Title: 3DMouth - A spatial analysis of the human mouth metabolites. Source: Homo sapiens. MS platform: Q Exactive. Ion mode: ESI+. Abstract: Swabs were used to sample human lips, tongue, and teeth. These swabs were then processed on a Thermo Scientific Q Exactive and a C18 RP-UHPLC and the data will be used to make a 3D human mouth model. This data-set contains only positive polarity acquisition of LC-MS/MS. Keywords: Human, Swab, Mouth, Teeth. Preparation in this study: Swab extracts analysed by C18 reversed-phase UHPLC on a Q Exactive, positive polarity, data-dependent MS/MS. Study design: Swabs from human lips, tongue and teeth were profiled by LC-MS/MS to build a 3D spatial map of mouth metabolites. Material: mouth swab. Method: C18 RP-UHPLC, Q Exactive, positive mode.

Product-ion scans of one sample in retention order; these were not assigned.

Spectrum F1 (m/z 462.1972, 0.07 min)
mz | 87.045 | 99.046 | 111.045 | 113.060 | 144.107 | 155.070 | 156.075 | 173.083 | 215.095 | 243.125 | 406.127 | 431.191
intensity | 7 | 23 | 22 | 6 | 5 | 100 | 9 | 9 | 26 | 8 | 7 | 55

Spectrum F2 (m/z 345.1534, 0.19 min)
mz | 84.961 | 155.073 | 173.069 | 173.083 | 215.247 | 217.111 | 250.942 | 294.872 | 322.868 | 345.152
intensity | 5 | 33 | 6 | 25 | 5 | 7 | 5 | 6 | 19 | 100

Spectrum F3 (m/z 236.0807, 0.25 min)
mz | 155.070 | 163.030 | 169.933 | 173.083 | 183.912 | 185.928 | 201.923 | 203.938 | 213.894 | 213.923 | 214.927 | 219.933 | 231.933 | 236.080
intensity | 11 | 2 | 19 | 6 | 17 | 6 | 25 | 20 | 4 | 100 | 8 | 10 | 17 | 12

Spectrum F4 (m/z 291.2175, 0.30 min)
mz | 114.092 | 115.095 | 116.097 | 158.117 | 159.121 | 160.123 | 291.217
intensity | 55 | 37 | 3 | 83 | 100 | 17 | 18

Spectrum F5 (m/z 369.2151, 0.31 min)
mz | 114.092 | 153.109 | 158.117 | 176.128 | 177.134 | 194.094 | 196.094 | 202.144 | 203.150 | 238.086 | 238.120 | 239.124 | 240.117 | 289.212 | 290.215 | 369.215
intensity | 13 | 3 | 33 | 81 | 7 | 10 | 3 | 28 | 3 | 3 | 100 | 16 | 26 | 35 | 6 | 22

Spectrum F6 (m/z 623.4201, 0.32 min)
mz | 114.092 | 120.066 | 158.118 | 159.121 | 176.128 | 289.212 | 290.215
intensity | 17 | 3 | 62 | 6 | 2 | 100 | 19

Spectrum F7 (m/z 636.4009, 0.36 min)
mz | 114.092 | 115.095 | 133.061 | 134.045 | 158.118 | 159.121 | 176.128 | 289.212 | 290.215
intensity | 32 | 2 | 2 | 3 | 98 | 8 | 3 | 100 | 17

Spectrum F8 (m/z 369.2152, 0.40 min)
mz | 114.092 | 132.102 | 136.062 | 158.118 | 159.121 | 176.128 | 177.132 | 194.094 | 196.092 | 202.144 | 203.147 | 238.120 | 239.124 | 240.117 | 245.186 | 289.212 | 290.215 | 369.215
intensity | 19 | 3 | 2 | 36 | 4 | 82 | 7 | 10 | 3 | 24 | 3 | 100 | 14 | 26 | 7 | 32 | 5 | 21

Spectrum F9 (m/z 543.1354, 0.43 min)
mz | 114.093 | 136.062 | 152.058 | 158.119 | 176.131 | 289.217 | 290.067 | 464.734 | 543.132
intensity | 7 | 55 | 8 | 6 | 6 | 10 | 5 | 5 | 100

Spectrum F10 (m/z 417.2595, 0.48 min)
mz | 111.046 | 114.092 | 115.096 | 129.056 | 136.063 | 155.072 | 158.117 | 159.123 | 167.123 | 173.081 | 174.086 | 187.055 | 193.100 | 210.123 | 245.189 | 289.215 | 290.086 | 417.259
intensity | 7 | 71 | 3 | 2 | 3 | 11 | 100 | 11 | 47 | 51 | 3 | 3 | 7 | 13 | 5 | 3 | 3 | 46

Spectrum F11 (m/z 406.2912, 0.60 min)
mz | 114.092 | 155.070 | 158.118 | 159.121 | 289.212 | 290.215 | 330.852 | 348.866 | 389.187
intensity | 33 | 9 | 83 | 10 | 100 | 20 | 7 | 4 | 7

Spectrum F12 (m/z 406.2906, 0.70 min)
mz | 114.092 | 155.072 | 158.118 | 159.123 | 173.083 | 289.212 | 290.215 | 330.852 | 389.188
intensity | 28 | 5 | 80 | 5 | 3 | 100 | 19 | 2 | 6

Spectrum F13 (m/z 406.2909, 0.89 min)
mz | 114.092 | 155.072 | 158.118 | 159.121 | 289.212 | 290.215 | 389.182
intensity | 25 | 7 | 76 | 7 | 100 | 20 | 6

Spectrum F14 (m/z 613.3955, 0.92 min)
mz | 114.092 | 158.118 | 159.122 | 231.047 | 289.182 | 289.212 | 290.216 | 313.911 | 355.079
intensity | 23 | 78 | 6 | 7 | 5 | 100 | 15 | 2 | 3

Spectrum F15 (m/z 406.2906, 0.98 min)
mz | 114.092 | 155.073 | 158.117 | 159.123 | 289.182 | 289.212 | 290.215 | 389.188
intensity | 26 | 7 | 75 | 8 | 5 | 100 | 17 | 6

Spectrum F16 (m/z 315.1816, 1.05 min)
mz | 106.067 | 114.092 | 122.084 | 123.092 | 124.095 | 140.109 | 142.123 | 145.110 | 149.073 | 149.107 | 158.118 | 159.065 | 167.118 | 175.087 | 176.092 | 186.149 | 193.097 | 216.123
intensity | 7 | 33 | 7 | 100 | 10 | 6 | 6 | 8 | 7 | 8 | 39 | 11 | 53 | 14 | 13 | 12 | 32 | 56

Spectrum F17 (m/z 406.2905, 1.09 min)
mz | 114.092 | 155.070 | 158.118 | 159.121 | 289.212 | 290.215 | 389.189
intensity | 29 | 11 | 87 | 10 | 100 | 20 | 9

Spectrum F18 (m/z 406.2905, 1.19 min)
mz | 114.092 | 155.073 | 158.118 | 159.123 | 173.083 | 289.182 | 289.212 | 290.216 | 389.188 | 390.190
intensity | 26 | 6 | 66 | 7 | 2 | 5 | 100 | 22 | 10 | 2

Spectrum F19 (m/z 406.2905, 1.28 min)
mz | 114.092 | 155.070 | 158.118 | 159.123 | 173.082 | 289.182 | 289.212 | 290.214 | 389.186
intensity | 28 | 11 | 83 | 9 | 2 | 5 | 100 | 17 | 8

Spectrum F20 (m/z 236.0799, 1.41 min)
mz | 90.092 | 111.046 | 149.073 | 155.070 | 163.029 | 169.935 | 173.083 | 183.912 | 185.931 | 193.008 | 193.100 | 201.923 | 203.939 | 213.923 | 214.927 | 219.937 | 231.933 | 236.080
intensity | 22 | 8 | 10 | 19 | 9 | 18 | 7 | 23 | 8 | 7 | 9 | 23 | 24 | 100 | 7 | 9 | 19 | 27

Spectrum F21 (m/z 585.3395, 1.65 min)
mz | 84.082 | 106.061 | 114.092 | 123.093 | 149.072 | 158.118 | 159.123 | 193.100 | 219.076 | 220.082 | 245.187 | 246.191 | 341.160 | 342.170 | 554.185 | 585.340
intensity | 3 | 3 | 41 | 12 | 3 | 100 | 10 | 16 | 39 | 3 | 8 | 3 | 45 | 11 | 3 | 39

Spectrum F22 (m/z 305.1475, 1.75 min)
mz | 84.045 | 100.076 | 112.077 | 114.092 | 130.052 | 130.088 | 131.047 | 145.075 | 155.072 | 157.085 | 158.119 | 174.112 | 175.117 | 177.035 | 202.144 | 203.147 | 231.048 | 263.908
intensity | 18 | 20 | 9 | 16 | 18 | 11 | 3 | 3 | 7 | 3 | 8 | 40 | 3 | 7 | 100 | 13 | 3 | 3

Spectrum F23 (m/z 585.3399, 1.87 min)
mz | 84.082 | 114.092 | 123.093 | 149.071 | 158.118 | 159.122 | 193.097 | 202.111 | 219.076 | 220.083 | 245.186 | 305.115 | 305.147 | 336.150 | 341.122 | 341.161 | 342.164 | 585.338
intensity | 2 | 40 | 9 | 8 | 100 | 10 | 22 | 3 | 31 | 4 | 6 | 3 | 54 | 4 | 2 | 42 | 10 | 27

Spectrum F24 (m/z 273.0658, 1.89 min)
mz | 87.045 | 100.076 | 100.991 | 114.092 | 119.002 | 123.117 | 137.012 | 142.123 | 145.017 | 155.070 | 158.118 | 163.028 | 164.031 | 181.038 | 214.058 | 255.054 | 257.064 | 273.064
intensity | 8 | 2 | 7 | 14 | 20 | 4 | 11 | 4 | 8 | 4 | 12 | 100 | 6 | 27 | 3 | 6 | 2 | 87

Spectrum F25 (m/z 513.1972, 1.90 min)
mz | 151.034 | 173.019 | 173.081 | 187.008 | 213.024 | 253.055 | 257.050 | 257.099 | 258.052 | 259.075 | 279.081 | 280.085 | 385.097
intensity | 19 | 6 | 3 | 2 | 2 | 3 | 15 | 13 | 3 | 6 | 100 | 13 | 3

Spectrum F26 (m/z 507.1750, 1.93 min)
mz | 119.002 | 145.017 | 163.028 | 181.038 | 273.064 | 274.067 | 291.075 | 292.078 | 507.174
intensity | 2 | 2 | 22 | 6 | 100 | 13 | 37 | 5 | 2

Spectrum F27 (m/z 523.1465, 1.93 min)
mz | 116.963 | 134.974 | 160.989 | 173.997 | 179.000 | 271.026 | 272.029 | 273.064 | 288.029 | 289.036 | 290.039 | 291.038 | 306.039 | 307.045
intensity | 3 | 2 | 3 | 2 | 26 | 15 | 2 | 4 | 24 | 100 | 15 | 7 | 5 | 4

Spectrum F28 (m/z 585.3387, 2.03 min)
mz | 84.082 | 102.093 | 114.092 | 123.093 | 149.071 | 158.118 | 159.122 | 193.097 | 202.109 | 219.076 | 245.190 | 321.137 | 341.161 | 342.164 | 585.339
intensity | 2 | 7 | 40 | 9 | 11 | 100 | 9 | 21 | 2 | 27 | 7 | 11 | 40 | 10 | 30

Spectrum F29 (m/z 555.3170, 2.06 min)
mz | 145.074 | 189.063 | 289.152 | 290.155
intensity | 15 | 7 | 100 | 17

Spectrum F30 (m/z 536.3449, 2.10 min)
mz | 114.092 | 158.117 | 159.121 | 219.076 | 220.083 | 245.186 | 292.136 | 292.165 | 293.168 | 463.262 | 536.344
intensity | 32 | 100 | 10 | 85 | 12 | 7 | 2 | 40 | 7 | 3 | 37

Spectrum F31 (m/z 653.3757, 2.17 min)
mz | 114.092 | 115.095 | 155.070 | 158.118 | 159.121 | 173.081 | 175.087 | 176.090 | 193.097 | 219.113 | 303.133 | 409.197 | 653.376
intensity | 42 | 3 | 7 | 100 | 10 | 5 | 31 | 3 | 5 | 2 | 3 | 6 | 29

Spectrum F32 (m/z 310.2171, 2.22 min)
mz | 75.101 | 87.045 | 100.076 | 114.092 | 149.071 | 167.081 | 175.089 | 193.100 | 211.108 | 219.113 | 237.101 | 237.123 | 238.126 | 248.139 | 265.126 | 265.139 | 265.166 | 266.168
intensity | 6 | 4 | 11 | 7 | 5 | 10 | 8 | 4 | 5 | 16 | 4 | 70 | 12 | 8 | 4 | 5 | 100 | 18

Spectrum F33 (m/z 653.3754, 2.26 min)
mz | 114.092 | 115.096 | 155.072 | 158.118 | 159.121 | 173.083 | 175.087 | 193.100 | 409.199 | 653.375
intensity | 40 | 2 | 5 | 100 | 10 | 3 | 31 | 4 | 6 | 29

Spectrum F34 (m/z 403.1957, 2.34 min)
mz | 89.060 | 103.076 | 106.066 | 107.071 | 108.068 | 123.092 | 124.095 | 149.071 | 150.074 | 167.081 | 193.097 | 194.101 | 219.077 | 255.134 | 297.134 | 298.137 | 315.145 | 403.196
intensity | 9 | 2 | 4 | 9 | 5 | 100 | 8 | 88 | 10 | 10 | 13 | 3 | 9 | 11 | 10 | 2 | 3 | 6

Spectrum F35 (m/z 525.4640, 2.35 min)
mz | 76.076 | 140.145 | 158.154 | 159.159 | 240.232 | 241.235
intensity | 3 | 3 | 21 | 2 | 100 | 18

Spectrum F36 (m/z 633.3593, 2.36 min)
mz | 84.081 | 86.097 | 111.044 | 114.092 | 115.095 | 155.070 | 156.074 | 158.118 | 159.121 | 173.081 | 217.107 | 389.180 | 390.185 | 633.359
intensity | 2 | 3 | 4 | 38 | 3 | 31 | 2 | 100 | 9 | 10 | 4 | 13 | 2 | 32

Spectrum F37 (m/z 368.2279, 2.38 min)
mz | 108.082 | 111.045 | 114.092 | 123.092 | 149.071 | 151.087 | 152.090 | 155.070 | 158.117 | 173.081 | 199.100 | 217.107 | 218.110 | 239.093 | 261.133 | 323.170 | 347.128 | 348.132
intensity | 10 | 12 | 21 | 15 | 8 | 70 | 22 | 21 | 16 | 28 | 6 | 100 | 13 | 33 | 8 | 8 | 7 | 11

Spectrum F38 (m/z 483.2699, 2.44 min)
mz | 83.086 | 121.076 | 123.092 | 149.071 | 167.081 | 168.085 | 193.097 | 249.160 | 250.163
intensity | 21 | 3 | 2 | 14 | 100 | 10 | 3 | 11 | 2

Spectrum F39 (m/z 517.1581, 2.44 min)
mz | 229.038 | 273.064 | 301.059 | 302.063 | 319.070 | 320.073
intensity | 2 | 3 | 100 | 15 | 33 | 4

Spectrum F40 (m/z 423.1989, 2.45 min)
mz | 83.086 | 114.092 | 115.096 | 123.092 | 149.072 | 167.082 | 207.149 | 209.131 | 237.089 | 259.080 | 277.120 | 303.095 | 324.155 | 406.240 | 423.199
intensity | 2 | 37 | 2 | 2 | 1 | 3 | 4 | 3 | 1 | 2 | 2 | 7 | 4 | 1 | 100

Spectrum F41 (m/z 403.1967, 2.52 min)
mz | 89.060 | 103.076 | 106.066 | 107.071 | 123.092 | 124.096 | 133.086 | 147.101 | 149.071 | 150.075 | 167.081 | 167.118 | 193.097 | 255.134 | 297.134 | 377.073 | 387.153 | 403.197
intensity | 16 | 14 | 4 | 9 | 75 | 7 | 7 | 5 | 100 | 10 | 7 | 5 | 34 | 16 | 9 | 8 | 5 | 4

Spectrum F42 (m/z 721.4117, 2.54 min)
mz | 111.044 | 114.092 | 115.095 | 155.070 | 156.074 | 158.117 | 159.121 | 173.081 | 217.107 | 389.180 | 477.233 | 721.411
intensity | 4 | 38 | 3 | 27 | 2 | 100 | 9 | 8 | 5 | 2 | 4 | 29

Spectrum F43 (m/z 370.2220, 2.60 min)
mz | 89.060 | 100.076 | 103.076 | 114.092 | 117.093 | 123.092 | 133.086 | 147.102 | 149.071 | 155.070 | 158.118 | 173.083 | 177.115 | 248.139 | 250.115 | 297.134 | 355.232 | 370.223
intensity | 23 | 11 | 100 | 50 | 7 | 41 | 18 | 37 | 21 | 11 | 50 | 5 | 5 | 11 | 5 | 17 | 7 | 7

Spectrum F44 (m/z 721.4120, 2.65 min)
mz | 111.045 | 114.092 | 115.095 | 136.076 | 155.070 | 158.118 | 159.121 | 173.081 | 217.107 | 389.181 | 477.235 | 721.411
intensity | 4 | 38 | 2 | 3 | 28 | 100 | 8 | 7 | 7 | 3 | 4 | 30

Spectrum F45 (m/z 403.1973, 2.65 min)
mz | 89.060 | 103.076 | 106.065 | 107.071 | 108.068 | 123.092 | 124.095 | 149.071 | 150.075 | 167.082 | 193.097 | 194.100 | 219.076 | 255.134 | 256.137 | 297.134 | 403.200
intensity | 8 | 4 | 4 | 8 | 5 | 99 | 7 | 100 | 10 | 7 | 16 | 4 | 4 | 15 | 3 | 6 | 2

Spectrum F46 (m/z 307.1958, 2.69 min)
mz | 84.046 | 99.044 | 100.077 | 111.046 | 114.092 | 123.093 | 130.052 | 143.096 | 149.071 | 155.070 | 161.083 | 173.081 | 193.097 | 202.110 | 217.107 | 261.133 | 262.140 | 265.170
intensity | 3 | 100 | 3 | 5 | 5 | 3 | 3 | 3 | 26 | 19 | 3 | 13 | 38 | 3 | 6 | 29 | 4 | 3

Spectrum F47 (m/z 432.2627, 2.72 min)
mz | 83.050 | 95.016 | 103.076 | 104.079 | 109.032 | 111.044 | 127.075 | 135.047 | 147.047 | 147.101 | 155.070 | 156.074 | 173.081 | 179.073 | 191.073 | 217.107 | 235.099 | 389.180
intensity | 7 | 7 | 89 | 5 | 5 | 15 | 4 | 9 | 17 | 23 | 100 | 7 | 21 | 8 | 11 | 14 | 4 | 8

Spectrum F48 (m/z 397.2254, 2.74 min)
mz | 87.045 | 89.061 | 95.016 | 103.076 | 104.080 | 109.032 | 114.093 | 117.092 | 121.033 | 123.092 | 133.087 | 135.047 | 147.047 | 147.102 | 149.073 | 158.120 | 165.060 | 191.076
intensity | 2 | 5 | 11 | 100 | 4 | 7 | 3 | 2 | 4 | 12 | 2 | 7 | 13 | 15 | 7 | 3 | 3 | 4

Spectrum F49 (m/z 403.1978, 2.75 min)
mz | 89.060 | 103.076 | 106.066 | 107.071 | 108.068 | 114.092 | 123.092 | 124.095 | 149.071 | 150.075 | 167.081 | 193.097 | 219.076 | 255.134 | 256.137 | 297.135 | 403.193
intensity | 9 | 2 | 4 | 8 | 5 | 3 | 100 | 8 | 90 | 9 | 5 | 12 | 6 | 15 | 2 | 10 | 4

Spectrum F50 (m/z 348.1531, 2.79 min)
mz | 89.060 | 111.044 | 114.092 | 123.092 | 133.086 | 155.070 | 157.083 | 173.081 | 175.045 | 188.079 | 189.083 | 214.059 | 217.107 | 232.069 | 233.072 | 331.126 | 333.154 | 348.153
intensity | 4 | 2 | 2 | 3 | 2 | 3 | 3 | 3 | 5 | 20 | 2 | 3 | 7 | 43 | 5 | 3 | 4 | 100

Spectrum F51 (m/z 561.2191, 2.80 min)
mz | 89.060 | 107.071 | 108.074 | 147.055 | 149.071 | 175.050 | 193.061 | 193.097 | 194.100 | 219.076 | 220.079 | 237.087 | 238.090 | 281.113 | 282.116
intensity | 24 | 51 | 2 | 3 | 2 | 6 | 6 | 20 | 2 | 100 | 14 | 57 | 8 | 44 | 8

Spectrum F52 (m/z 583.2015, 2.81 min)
mz | 193.097 | 303.095 | 304.098
intensity | 3 | 100 | 17

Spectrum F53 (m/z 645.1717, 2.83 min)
mz | 84.960 | 100.991 | 119.002 | 137.012 | 145.017 | 158.117 | 163.028 | 164.031 | 181.038 | 191.023 | 192.026 | 209.033 | 365.065 | 366.069 | 383.076 | 384.079
intensity | 3 | 3 | 7 | 3 | 7 | 3 | 66 | 3 | 16 | 91 | 5 | 16 | 100 | 17 | 17 | 3

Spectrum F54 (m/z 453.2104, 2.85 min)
mz | 114.092 | 145.074 | 155.072 | 173.083 | 193.100 | 239.089 | 287.136 | 288.145 | 293.137 | 294.140 | 305.146 | 319.115 | 331.126 | 332.135 | 337.089 | 337.127 | 338.130 | 453.211
intensity | 2 | 3 | 1 | 1 | 1 | 11 | 4 | 1 | 11 | 2 | 2 | 4 | 7 | 1 | 2 | 31 | 7 | 100

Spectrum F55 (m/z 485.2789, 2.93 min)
mz | 77.006 | 89.061 | 95.016 | 103.076 | 104.079 | 109.032 | 114.092 | 117.093 | 121.032 | 123.092 | 130.051 | 135.049 | 147.047 | 147.103 | 165.058 | 191.073 | 215.118 | 233.128
intensity | 5 | 6 | 30 | 100 | 6 | 6 | 7 | 5 | 7 | 17 | 5 | 4 | 39 | 15 | 7 | 13 | 5 | 10

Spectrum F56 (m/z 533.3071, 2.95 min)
mz | 87.045 | 89.060 | 90.063 | 103.076 | 104.079 | 107.070 | 133.086 | 134.090 | 147.101 | 148.105 | 149.071 | 175.086 | 177.112 | 193.097 | 194.101 | 385.243 | 386.246 | 533.307
intensity | 4 | 63 | 3 | 87 | 5 | 3 | 47 | 3 | 34 | 3 | 12 | 6 | 13 | 100 | 12 | 17 | 3 | 24

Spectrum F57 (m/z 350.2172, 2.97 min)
mz | 83.051 | 101.061 | 111.044 | 114.093 | 129.055 | 147.067 | 149.071 | 150.075 | 155.070 | 173.081 | 185.081 | 186.087 | 203.091 | 217.107 | 261.137 | 305.159 | 306.167 | 350.217
intensity | 13 | 17 | 54 | 13 | 29 | 5 | 93 | 4 | 51 | 40 | 100 | 10 | 72 | 36 | 4 | 99 | 9 | 87

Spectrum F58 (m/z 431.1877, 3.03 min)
mz | 83.050 | 103.076 | 111.044 | 123.092 | 127.075 | 149.071 | 150.075 | 155.070 | 167.081 | 173.081 | 207.113 | 217.107 | 297.134 | 315.145 | 345.153 | 355.176 | 389.180 | 431.189
intensity | 5 | 3 | 9 | 31 | 3 | 23 | 3 | 63 | 13 | 14 | 6 | 10 | 4 | 5 | 3 | 3 | 6 | 100

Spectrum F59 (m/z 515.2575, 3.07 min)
mz | 89.061 | 111.044 | 129.055 | 149.071 | 155.070 | 173.081 | 175.087 | 193.097 | 194.101 | 217.107 | 218.110 | 219.080 | 237.123 | 261.133 | 299.160 | 303.134 | 409.196 | 515.258
intensity | 18 | 31 | 9 | 24 | 64 | 55 | 53 | 100 | 13 | 93 | 16 | 9 | 41 | 30 | 15 | 11 | 24 | 13

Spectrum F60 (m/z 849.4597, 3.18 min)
mz | 111.044 | 114.092 | 115.095 | 155.070 | 156.074 | 158.118 | 159.121 | 173.081 | 217.107 | 337.127 | 436.232 | 437.214 | 605.281 | 849.458
intensity | 5 | 39 | 2 | 27 | 3 | 100 | 8 | 13 | 7 | 3 | 2 | 5 | 3 | 21
